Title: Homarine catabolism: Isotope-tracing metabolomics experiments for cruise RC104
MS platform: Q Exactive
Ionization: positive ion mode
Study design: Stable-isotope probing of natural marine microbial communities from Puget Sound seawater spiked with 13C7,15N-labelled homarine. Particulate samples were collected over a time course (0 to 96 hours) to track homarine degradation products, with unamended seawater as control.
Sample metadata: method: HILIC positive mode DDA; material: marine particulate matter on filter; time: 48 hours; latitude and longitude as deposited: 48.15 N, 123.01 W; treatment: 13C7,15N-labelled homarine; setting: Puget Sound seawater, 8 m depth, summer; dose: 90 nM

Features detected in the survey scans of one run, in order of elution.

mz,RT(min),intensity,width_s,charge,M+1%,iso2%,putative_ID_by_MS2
152.983,11.19,4.2e5,85,-,-,-,
164.960,11.19,1.5e5,72,-,-,-,
169.093,11.21,8.7e5,32,-,-,-,
162.076,11.21,3.9e5,33,1,12,7,
154.980,11.21,3.0e5,84,1,12,24,
168.090,11.21,2.1e5,24,-,-,-,
170.994,11.21,1.7e5,61,-,-,-,
181.986,11.21,1.4e5,69,-,-,-,
168.096,11.21,1.3e5,21,-,-,-,
85.077,11.23,1.6e5,57,-,-,-,
145.133,11.25,2.2e5,10,1,8,-,
209.987,11.25,1.8e5,59,-,-,-,
205.986,11.25,1.5e5,75,1,14,-,
347.144,11.25,1.3e5,27,1,16,-,Porphyra-334; C14H22N2O8 [M+H]+
117.055,11.27,5.7e5,17,1,5,-,C5H9O3+
200.007,11.27,2.1e5,62,-,-,-,
179.073,11.29,8.5e6,17,1,8,4,C7H14O3S [M+H]+
194.010,11.29,1.0e6,77,-,-,-,
196.007,11.29,8.2e5,76,-,-,-,
219.960,11.29,1.3e5,72,-,-,-,
90.092,11.31,1.2e6,29,1,4,-,
166.957,11.31,1.6e5,72,-,-,-,
183.983,11.31,1.5e5,66,-,-,-,
172.991,11.31,1.3e5,61,-,-,-,
245.113,11.33,4.0e6,18,1,11,1,
95.044,11.33,2.6e5,338,-,-,-,
60.064,11.33,2.1e5,109,-,-,-,
211.984,11.33,1.2e5,64,-,-,-,
104.107,11.35,2.8e6,9,1,5,-,
168.961,11.37,1.0e5,54,-,-,-,
198.010,11.40,6.9e5,68,1,7,-,
94.045,11.41,1.6e6,647,1,2,-,
156.984,11.43,5.1e5,56,-,-,-,
94.546,11.43,2.1e5,389,-,-,-,
158.981,11.43,1.6e5,57,-,-,-,
258.110,11.45,3.7e6,18,1,9,1,C8H21NO6P+
132.077,11.45,1.1e6,18,-,-,-,
120.066,11.45,2.3e5,29,1,6,-,
82.014,11.45,1.3e5,24,-,-,-,
115.958,11.45,1.0e5,40,-,-,-,
141.006,11.49,5.7e5,28,1,12,37,
159.017,11.49,1.9e5,43,1,19,47,
289.929,11.49,1.3e5,42,1,24,59,
182.033,11.51,1.8e6,51,1,7,45,
193.053,11.51,3.8e5,22,1,9,6,C7H13O4S+
183.034,11.51,2.4e5,21,1,10,29,
159.076,11.53,1.1e6,15,1,6,-,5-hydroxyectoine; C6H10N2O3 [M+H]+
148.043,11.53,4.3e5,14,1,6,5,C5H10NO2S+
198.997,11.53,1.6e5,6,1,20,49,
90.055,11.58,1.2e6,15,1,4,-,
123.040,11.60,1.2e7,178,1,4,15,
165.068,11.60,1.1e6,179,-,-,-,
166.046,11.60,6.5e5,15,-,-,-,
124.041,11.62,1.6e6,178,1,6,4,
181.031,11.62,9.6e5,171,-,-,-,
82.014,11.62,3.4e5,178,-,-,-,
313.000,11.62,2.7e5,171,-,-,-,
126.022,11.65,9.1e5,14,1,2,4,C2H7NO3S [M+H]+
230.044,11.65,1.1e5,14,1,14,-,
164.067,11.67,8.3e6,179,1,6,15,
139.018,11.67,2.4e6,181,-,-,-,
197.008,11.67,3.6e5,172,-,-,-,
143.048,11.67,3.6e5,179,1,5,-,
180.044,11.67,3.6e5,187,1,7,-,
225.020,11.67,1.6e5,52,1,5,30,
204.123,11.67,1.2e5,18,1,10,-,
269.010,11.67,9.6e4,171,-,-,-,
130.047,11.67,9.5e4,15,-,-,-,
209.048,11.69,1.7e6,21,1,7,1,
183.028,11.69,2.6e5,50,-,-,-,
199.041,11.72,1.6e5,47,-,-,-,
202.107,11.72,1.4e5,21,-,-,-,C9H16NO4+
333.129,11.74,3.9e6,20,1,13,1,
239.021,11.78,1.4e5,46,-,-,-,
140.021,11.78,1.1e5,181,-,-,-,
147.076,11.81,1.3e6,19,1,6,-,Glutamine; C5H10N2O3 [M+H]+
130.050,11.81,7.8e5,21,1,5,-,
166.046,11.81,7.6e5,21,-,-,-,
84.045,11.83,1.4e5,19,-,-,-,
146.092,11.85,2.7e5,15,1,7,4,
182.033,11.85,2.5e5,35,-,-,-,
166.046,12.02,7.2e5,37,-,-,-,
360.150,12.02,2.0e5,21,1,16,-,
133.061,12.04,1.6e5,24,-,-,-,
168.044,12.04,1.2e5,180,-,-,-,
90.055,12.06,3.3e5,16,1,5,-,
86.061,12.14,1.5e5,18,1,6,-,
167.047,12.14,1.0e5,183,-,-,-,
87.045,12.14,9.6e4,17,-,-,-,
104.071,12.16,1.0e6,21,1,4,-,gamma-Aminobutyric acid; C4H9NO2 [M+H]+
151.070,12.30,1.5e5,6,-,-,-,
175.071,12.30,1.3e5,21,1,12,-,
216.063,12.32,5.4e5,18,1,12,3,
106.050,12.32,3.1e5,20,1,6,-,
76.040,12.32,2.1e5,20,-,-,-,
252.083,12.35,2.1e5,24,1,11,16,
148.060,12.37,8.2e6,23,1,8,2,glutamic acid; C5H9NO4 [M+H]+
130.050,12.37,1.8e6,23,1,7,2,
84.045,12.37,9.7e5,23,1,8,4,
153.077,12.37,5.3e5,23,-,-,-,
149.057,12.37,4.7e5,16,1,16,-,
102.055,12.37,3.4e5,23,1,7,3,
154.074,12.37,2.6e5,23,-,-,-,
151.070,12.37,2.1e5,17,-,-,-,
211.056,12.37,1.8e5,23,1,11,16,
152.074,12.37,1.2e5,21,-,-,-,
135.067,12.37,9.9e4,23,-,-,-,
131.047,12.37,9.7e4,21,1,14,12,
261.108,12.42,2.6e5,17,1,14,-,C10H17N2O6+
88.058,12.42,9.4e4,23,-,-,-,
135.047,12.44,4.9e5,6,-,-,-,
118.086,12.44,3.7e5,6,-,-,-,
132.102,12.44,1.3e5,6,-,-,-,
176.103,12.53,1.8e5,17,1,8,-,Citrulline; C6H13N3O3 [M+H]+
162.076,12.56,9.6e4,22,-,-,-,
336.095,12.58,1.4e5,22,1,12,5,
159.076,12.58,1.0e5,17,-,-,-,
184.073,12.60,2.5e6,26,1,6,1,C5H15NO4P [M]+
166.046,12.65,6.9e5,32,-,-,-,
161.128,12.74,1.0e5,26,1,7,-,
134.045,12.76,3.1e5,27,-,-,-,C4H7NO4 [M+H]+
434.186,12.97,2.1e5,17,1,21,-,C15H32NO13+
173.021,13.02,1.1e5,30,-,-,-,C3H10O6P+
98.985,13.09,1.2e5,32,-,-,-,
259.147,13.11,1.2e5,177,1,18,-,
166.046,13.18,6.5e5,14,-,-,-,
62.061,13.37,2.3e5,181,1,6,-,
166.046,13.65,6.7e5,20,-,-,-,
100.025,13.89,2.5e5,180,1,13,-,
166.046,13.98,6.9e5,33,-,-,-,
155.982,14.05,1.7e5,172,1,12,-,
122.006,14.15,1.5e5,171,-,-,-,
135.047,14.24,3.8e5,6,-,-,-,
118.086,14.24,2.9e5,6,-,-,-,
132.102,14.24,1.0e5,6,-,-,-,
276.196,14.50,2.2e5,675,-,-,-,C17H26NO2+
338.341,14.50,9.9e4,372,1,28,-,
244.023,14.57,2.7e6,38,-,-,-,
260.001,14.57,7.3e5,38,-,-,-,
333.968,14.59,2.6e5,26,-,-,-,
252.977,14.59,1.5e5,25,-,-,-,
204.995,14.61,1.9e5,13,-,-,-,
102.034,14.61,1.5e5,301,-,-,-,
134.025,14.61,9.7e4,20,-,-,-,
249.021,14.61,9.5e4,17,-,-,-,
133.028,14.63,1.2e7,20,1,0,5,
248.021,14.63,7.4e6,18,-,-,-,
363.015,14.63,2.2e6,16,-,-,-,
593.003,14.63,1.7e6,16,1,6,20,
478.009,14.63,1.5e6,16,1,4,17,
230.995,14.63,1.5e6,18,-,-,-,
276.964,14.63,1.2e6,32,-,-,-,
391.958,14.63,1.2e6,24,1,14,25,
707.997,14.63,1.0e6,14,1,12,27,
250.017,14.63,6.7e5,18,-,-,-,
580.919,14.63,6.7e5,20,1,16,31,
695.913,14.63,5.3e5,20,1,19,38,
822.990,14.63,3.7e5,14,1,22,31,
366.909,14.63,3.6e5,24,-,-,-,
365.011,14.63,3.0e5,17,-,-,-,
810.907,14.63,2.4e5,17,1,22,43,
368.942,14.63,1.4e5,22,-,-,-,
134.027,14.63,1.0e5,17,-,-,-,
465.925,14.65,1.6e6,21,1,15,27,
317.991,14.65,7.2e5,28,1,11,17,
245.024,14.65,2.9e5,38,1,15,6,
481.903,14.65,2.7e5,22,-,-,-,
294.975,14.65,2.4e5,24,1,12,16,
114.558,14.65,1.6e5,35,-,-,-,
137.983,14.65,1.4e5,32,-,-,-,
711.890,14.65,1.4e5,17,-,-,-,
232.991,14.65,1.3e5,18,-,-,-,
250.025,14.65,1.2e5,18,-,-,-,
596.897,14.67,1.6e5,20,-,-,-,
144.982,14.67,1.5e5,215,1,7,-,
407.935,14.67,1.3e5,22,-,-,-,
575.976,14.67,1.2e5,16,-,-,-,
122.547,14.67,1.1e5,130,-,-,-,
352.928,14.67,9.6e4,24,-,-,-,
202.997,14.69,1.6e6,42,1,14,-,
221.007,14.69,4.9e5,39,1,4,15,
350.931,14.69,4.7e5,24,-,-,-,
292.942,14.69,4.5e5,29,1,2,-,
218.974,14.69,3.7e5,42,-,-,-,
278.962,14.69,1.8e5,32,-,-,-,
277.965,14.69,1.6e5,29,1,16,-,
111.039,14.69,1.2e5,35,-,-,-,
245.027,14.69,1.0e5,38,-,-,-,
246.021,14.76,3.5e5,38,-,-,-,
236.985,14.81,9.4e4,39,-,-,-,
204.995,14.83,1.8e5,15,-,-,-,
166.046,15.11,6.8e5,108,-,-,-,
133.097,16.68,1.1e5,25,-,-,-,C5H13N2O2+
166.046,16.92,6.2e5,39,-,-,-,
166.046,17.27,6.5e5,16,-,-,-,
102.034,17.39,1.2e5,114,-,-,-,
166.046,17.46,6.0e5,53,-,-,-,
259.147,17.94,5.3e5,27,1,15,4,
163.133,17.94,2.6e5,31,-,-,-,
95.050,17.94,1.5e5,27,-,-,-,
318.112,17.94,1.3e5,33,1,11,13,
180.159,17.94,1.1e5,43,1,11,-,
147.113,18.56,1.6e5,40,-,-,-,
84.081,18.61,1.1e5,40,1,7,-,
102.034,18.61,1.1e5,161,-,-,-,
95.050,18.87,1.0e5,7,-,-,-,
166.046,18.94,5.7e5,45,-,-,-,
95.049,18.99,1.0e5,6,-,-,-,
95.050,19.08,1.0e5,7,-,-,-,
95.050,19.30,9.9e4,10,-,-,-,
166.046,19.34,6.1e5,64,-,-,-,
85.077,19.34,1.1e5,132,-,-,-,
122.006,19.44,1.8e5,333,-,-,-,
175.119,19.46,9.7e5,46,-,-,-,Arginine; C6H14N4O2 [M+H]+
127.098,19.46,1.0e5,44,-,-,-,C5H11N4+
95.050,19.46,9.7e4,15,-,-,-,
95.050,19.65,1.0e5,17,-,-,-,
95.050,19.94,1.1e5,13,-,-,-,
166.046,20.23,6.0e5,39,-,-,-,
152.047,20.61,1.2e5,744,-,-,-,
82.538,20.66,9.6e4,342,-,-,-,
166.046,20.90,6.1e5,43,-,-,-,
95.050,21.13,1.4e5,66,-,-,-,
95.050,21.28,1.3e5,14,-,-,-,
95.044,21.46,1.4e5,113,-,-,-,
122.006,21.70,1.7e5,91,-,-,-,
143.039,22.72,1.9e5,246,-,-,-,
104.071,22.79,1.3e5,101,-,-,-,
113.108,22.84,1.8e5,739,-,-,-,C6H13N2+
119.040,22.89,1.0e5,22,-,-,-,
143.039,22.99,2.3e5,34,-,-,-,
119.040,23.04,1.1e5,7,-,-,-,
182.031,23.08,1.6e5,445,-,-,-,
95.044,23.08,1.6e5,64,-,-,-,
182.024,23.11,1.7e5,527,-,-,-,
239.021,23.11,1.3e5,441,-,-,-,
165.070,23.13,2.9e5,30,1,4,-,
165.068,23.15,6.5e5,28,1,2,-,
143.048,23.15,4.8e5,508,-,-,-,
142.052,23.15,4.1e5,512,1,8,-,
183.028,23.15,1.9e5,474,-,-,-,
182.077,23.15,1.4e5,135,1,9,18,
157.028,23.15,1.0e5,291,-,-,-,
231.983,23.15,1.0e5,449,-,-,-,
181.031,23.17,7.0e5,487,-,-,-,
197.008,23.17,3.1e5,495,-,-,-,
313.000,23.17,2.5e5,443,1,23,3,
199.041,23.17,1.6e5,290,1,6,28,
158.015,23.22,1.3e5,40,-,-,-,
123.040,23.27,1.1e7,519,1,4,15,
141.051,23.27,3.2e6,513,1,4,-,
97.992,23.27,1.6e6,516,-,-,-,
124.041,23.27,1.4e6,518,1,1,5,
100.025,23.27,1.3e6,47,1,2,15,
166.046,23.27,9.9e5,129,1,13,14,
82.014,23.27,5.8e5,62,1,2,18,
155.982,23.27,2.6e5,101,1,15,13,
101.025,23.27,1.6e5,50,1,7,-,
225.020,23.27,1.4e5,205,1,25,-,
119.040,23.27,1.1e5,17,-,-,-,
143.030,23.29,1.5e5,39,-,-,-,
116.002,23.37,1.8e5,120,-,-,-,
118.035,23.39,2.5e5,49,1,14,16,
119.040,23.41,9.7e4,6,-,-,-,
284.927,23.48,1.0e5,30,-,-,-,
95.050,23.58,5.1e5,35,-,-,-,
137.984,23.60,3.6e5,25,-,-,-,
163.033,23.60,2.2e5,30,1,16,-,
122.006,23.62,1.6e6,30,1,2,13,
96.958,23.62,2.6e5,35,-,-,-,
123.007,23.66,2.1e5,28,-,-,-,
120.972,23.70,1.9e6,44,-,-,-,
187.945,23.70,3.6e5,52,-,-,-,
136.950,23.70,2.1e5,38,-,-,-,
95.049,23.72,6.7e5,11,-,-,-,
140.971,23.72,9.8e4,27,-,-,-,
161.999,23.73,1.9e5,33,-,-,-,
121.973,23.75,2.5e5,34,-,-,-,
189.957,23.75,9.9e4,31,-,-,-,
203.955,23.77,2.2e5,30,-,-,-,
162.929,23.78,5.7e5,45,-,-,-,
186.944,23.80,3.1e6,46,1,1,-,
202.921,23.80,8.0e5,46,-,-,-,
227.937,23.83,2.4e5,44,-,-,-,
122.970,23.85,2.7e5,38,-,-,-,
128.980,23.85,1.4e5,10,-,-,-,
229.950,23.85,1.2e5,27,-,-,-,
165.012,23.85,1.2e5,30,-,-,-,
187.978,23.87,1.0e5,39,-,-,-,
402.870,23.88,1.3e5,39,-,-,-,
252.915,23.90,5.5e5,54,-,-,-,
228.934,23.90,2.6e5,43,-,-,-,
128.926,23.92,1.4e5,5,-,-,-,
74.061,23.93,3.3e5,6,-,-,-,
129.333,24.00,2.3e5,17,-,-,-,
374.857,24.00,2.1e5,47,-,-,-,
308.885,24.02,2.6e5,55,-,-,-,
359.880,24.02,1.6e5,40,-,-,-,
465.845,24.02,1.3e5,36,-,-,-,
477.839,24.02,9.6e4,18,-,-,-,
128.980,24.08,1.7e5,14,-,-,-,
74.061,24.09,7.1e5,11,-,-,-,
158.027,24.09,6.9e5,62,-,-,-,Benzenesulfonamide; C6H7NO2S [M+H]+
636.779,24.09,1.6e5,51,-,-,-,
101.071,24.09,1.6e5,7,-,-,-,
75.056,24.09,1.4e5,32,-,-,-,
95.050,24.11,8.1e5,17,-,-,-,
61.040,24.11,2.0e5,52,-,-,-,
215.089,24.12,1.0e5,8,-,-,-,
94.546,24.13,1.9e5,11,-,-,-,
128.926,24.13,1.5e5,13,-,-,-,
103.087,24.15,1.7e5,11,-,-,-,
676.772,24.15,1.3e5,11,-,-,-,
801.312,24.18,1.3e5,8,-,-,-,
90.092,24.18,1.1e5,8,-,-,-,
95.050,24.19,9.2e5,17,-,-,-,
129.333,24.19,3.0e5,10,-,-,-,
444.854,24.19,1.0e5,20,-,-,-,
128.981,24.21,1.9e5,11,-,-,-,
414.849,24.21,1.3e5,35,-,-,-,
895.784,24.24,1.0e5,19,-,-,-,
625.800,24.27,1.1e5,4,-,-,-,
94.546,24.30,1.6e5,16,-,-,-,
504.836,24.30,1.0e5,28,-,-,-,
129.333,24.35,2.9e5,10,-,-,-,
655.331,24.35,1.0e5,8,-,-,-,
128.980,24.36,1.9e5,5,-,-,-,
128.926,24.36,1.7e5,7,-,-,-,
169.980,24.38,2.7e5,56,-,-,-,
94.547,24.39,1.4e5,6,-,-,-,
74.061,24.44,1.0e6,6,-,-,-,
612.838,24.44,3.3e5,17,-,-,-,
128.968,24.44,1.4e5,10,-,-,-,
83.038,24.48,1.1e5,11,-,-,-,
749.801,24.49,1.4e5,6,-,-,-,
202.921,24.51,4.2e5,11,-,-,-,
128.980,24.51,2.0e5,5,-,-,-,
95.050,24.52,9.5e5,21,-,-,-,
102.034,24.52,2.3e5,25,-,-,-,
103.087,24.54,2.4e5,19,-,-,-,
812.804,24.54,1.5e5,14,-,-,-,
215.089,24.56,1.1e5,34,-,-,-,
129.333,24.58,2.8e5,4,-,-,-,
502.838,24.59,1.2e5,14,-,-,-,
739.312,24.64,1.0e5,18,-,-,-,
466.855,24.65,1.6e5,14,-,-,-,
656.801,24.66,1.2e5,26,-,-,-,
506.874,24.67,3.2e5,38,-,-,-,
820.821,24.67,2.2e5,32,-,-,-,
634.819,24.67,2.1e5,32,-,-,-,
202.921,24.68,3.3e5,3,-,-,-,
76.040,24.68,1.6e5,11,-,-,-,
128.971,24.68,1.1e5,5,-,-,-,
769.811,24.70,7.1e5,37,-,-,-,
128.927,24.70,1.8e5,6,-,-,-,
212.936,24.72,3.3e6,55,-,-,-,
580.867,24.72,1.9e5,18,-,-,-,
832.814,24.72,1.9e5,19,-,-,-,
728.321,24.73,1.8e5,18,-,-,-,
129.333,24.74,4.2e5,7,-,-,-,
128.926,24.74,2.1e5,20,-,-,-,
603.819,24.74,1.4e5,16,-,-,-,
843.804,24.76,2.0e5,17,-,-,-,
802.815,24.76,1.5e5,26,-,-,-,
130.958,24.77,1.4e6,67,-,-,-,
105.988,24.77,1.8e5,19,-,-,-,
759.822,24.78,2.5e5,20,-,-,-,
128.981,24.78,1.9e5,7,-,-,-,
885.796,24.78,1.8e5,23,-,-,-,
687.801,24.78,1.2e5,16,-,-,-,
644.840,24.78,1.2e5,15,-,-,-,
655.330,24.78,1.1e5,11,-,-,-,
853.793,24.80,5.6e5,38,-,-,-,
539.846,24.80,2.7e5,28,-,-,-,
790.822,24.80,2.6e5,26,-,-,-,
864.784,24.80,2.4e5,11,-,-,-,
216.095,24.80,1.2e5,7,-,-,-,
128.974,24.80,1.0e5,17,-,-,-,
696.851,24.82,2.2e5,48,-,-,-,
382.872,24.82,1.1e5,5,-,-,-,
128.817,24.83,1.6e5,18,-,-,-,
652.856,24.83,1.5e5,10,-,-,-,
128.936,24.85,9.7e4,12,-,-,-,
623.828,24.86,2.4e5,16,-,-,-,
128.980,24.86,2.4e5,15,-,-,-,
94.547,24.87,1.1e5,4,-,-,-,
729.792,24.87,1.1e5,14,-,-,-,
202.921,24.89,3.5e5,11,-,-,-,
